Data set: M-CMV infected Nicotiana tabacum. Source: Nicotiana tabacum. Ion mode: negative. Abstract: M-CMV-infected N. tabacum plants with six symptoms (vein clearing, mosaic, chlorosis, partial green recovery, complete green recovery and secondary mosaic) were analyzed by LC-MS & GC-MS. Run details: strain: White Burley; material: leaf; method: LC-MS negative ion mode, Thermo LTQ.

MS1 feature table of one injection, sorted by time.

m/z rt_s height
134.2 345 3.1e3
351.2 345 2.9e3
388.5 345 2.5e3
911.4 345 2.1e3
610.8 345 1.5e3
597.5 345 1.1e3
506.6 345 1.1e3
170.2 345 9.6e2
598.8 345 3.1e3
223.2 345 2.3e3
308.4 345 2.2e3
967.8 345 2.0e3
507.8 345 1.5e3
421.5 345 1.3e3
807.5 345 2.7e3
886.3 345 2.6e3
983.0 345 1.8e3
424.7 345 1.6e3
591.6 345 1.3e3
882.5 345 1.0e3
855.5 346 4.8e3
352.4 346 4.7e3
965.7 346 2.0e3
964.8 346 1.6e3
169.2 346 1.3e3
406.5 346 4.5e3
381.2 346 3.8e3
602.4 346 3.4e3
425.6 346 3.1e3
787.4 346 2.9e3
479.6 346 2.7e3
538.7 346 2.5e3
314.5 346 2.2e3
527.4 346 2.0e3
904.9 346 2.0e3
551.4 346 1.9e3
368.4 346 1.8e3
611.7 346 1.7e3
550.6 346 1.7e3
483.5 346 1.7e3
